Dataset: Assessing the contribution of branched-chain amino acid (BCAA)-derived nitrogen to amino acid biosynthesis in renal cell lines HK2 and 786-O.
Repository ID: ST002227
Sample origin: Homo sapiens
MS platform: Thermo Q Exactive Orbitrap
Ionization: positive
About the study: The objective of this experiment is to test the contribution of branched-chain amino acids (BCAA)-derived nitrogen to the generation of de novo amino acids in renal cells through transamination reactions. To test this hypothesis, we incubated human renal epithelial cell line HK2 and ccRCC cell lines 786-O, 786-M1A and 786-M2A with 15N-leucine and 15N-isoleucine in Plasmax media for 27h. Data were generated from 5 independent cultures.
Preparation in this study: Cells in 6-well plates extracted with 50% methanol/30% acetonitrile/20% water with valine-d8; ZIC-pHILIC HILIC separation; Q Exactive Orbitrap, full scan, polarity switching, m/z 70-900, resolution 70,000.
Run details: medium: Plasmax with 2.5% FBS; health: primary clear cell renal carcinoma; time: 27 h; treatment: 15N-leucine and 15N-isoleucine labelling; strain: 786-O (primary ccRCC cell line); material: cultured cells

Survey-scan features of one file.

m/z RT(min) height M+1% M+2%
98.984 0.16 6.0e5 - -
98.984 0.65 5.8e5 - -
235.912 0.74 9.0e5 - -
98.984 0.91 5.8e5 - -
98.984 1.04 5.9e5 - -
237.910 1.15 2.4e5 - -
139.050 1.15 1.1e5 - -
98.984 1.28 5.6e5 - -
216.066 1.32 6.0e5 - -
250.050 1.32 5.1e5 - -
193.094 1.34 2.4e5 - -
342.201 1.34 1.7e5 - -
212.084 1.34 1.4e5 - -
212.086 1.34 1.3e5 - -
492.322 1.37 1.3e6 30 -
339.288 1.37 8.0e5 22 -
627.532 1.37 5.5e5 46 -
665.475 1.37 2.4e5 58 -
385.272 1.37 1.9e5 - -
476.299 1.37 1.1e5 - -
460.292 1.39 6.2e5 - -
416.266 1.39 5.2e5 - -
603.532 1.39 3.5e5 - -
577.517 1.39 2.6e5 - -
501.359 1.39 2.2e5 - -
548.344 1.39 1.7e5 - -
663.451 1.41 9.2e5 62 -
636.478 1.41 8.1e5 76 -
740.519 1.41 4.6e5 - -
578.415 1.41 4.2e5 - -
549.395 1.41 4.0e5 69 -
504.318 1.41 3.7e5 - -
607.435 1.41 3.4e5 59 -
536.163 1.43 1.1e6 49 27
520.393 1.43 9.7e5 49 -
554.174 1.43 9.4e5 - -
549.414 1.43 9.2e5 59 -
491.372 1.43 8.3e5 55 -
612.243 1.43 7.7e5 - -
607.457 1.43 7.1e5 107 -
422.325 1.43 7.1e5 - -
665.499 1.43 6.6e5 76 -
628.191 1.43 6.3e5 - -
618.396 1.43 6.2e5 - -
629.193 1.43 6.1e5 42 -
463.129 1.43 6.1e5 - -
371.100 1.43 6.0e5 - -
483.355 1.43 5.9e5 - -
364.268 1.43 5.8e5 - -
722.508 1.43 5.7e5 - -
610.182 1.43 5.7e5 51 -
728.555 1.43 5.5e5 - -
569.429 1.43 5.2e5 - -
694.519 1.43 4.9e5 88 -
520.375 1.43 4.7e5 - -
470.348 1.43 4.4e5 - -
723.540 1.43 3.9e5 - -
579.368 1.43 3.9e5 - -
702.209 1.43 3.7e5 164 -
586.433 1.43 3.6e5 - -
511.387 1.43 3.5e5 - -
684.201 1.43 3.2e5 - -
700.523 1.43 2.5e5 - -
719.464 1.45 1.3e6 72 -
424.253 1.45 1.1e6 - -
407.227 1.45 1.1e6 - -
653.424 1.45 1.1e6 76 -
631.411 1.45 9.2e5 80 -
578.435 1.45 8.5e5 59 -
600.711 1.45 8.4e5 66 -
637.567 1.45 7.9e5 113 -
480.155 1.45 7.2e5 - -
496.346 1.45 7.1e5 - -
659.747 1.45 7.0e5 - -
615.554 1.45 6.7e5 111 -
730.569 1.45 6.5e5 - -
167.033 1.45 6.5e5 - -
637.401 1.45 6.5e5 167 -
593.541 1.45 6.4e5 102 -
408.294 1.45 6.3e5 - -
686.502 1.45 6.1e5 - -
628.459 1.45 6.0e5 - -
555.174 1.45 5.6e5 - -
121.028 1.45 5.4e5 - -
462.351 1.45 5.2e5 65 -
673.493 1.45 5.1e5 - -
601.381 1.45 4.8e5 - -
473.326 1.45 4.4e5 - -
380.336 1.45 4.3e5 - -
618.246 1.45 4.1e5 - -
654.436 1.45 3.7e5 - -
113.132 1.45 3.6e5 - -
584.397 1.45 3.6e5 - -
261.147 1.45 3.2e5 - -
697.450 1.47 1.4e6 68 -
675.436 1.47 1.2e6 98 -
614.444 1.47 1.2e6 49 -
622.891 1.47 1.2e6 47 -
702.499 1.47 1.1e6 41 -
570.418 1.47 1.1e6 - -
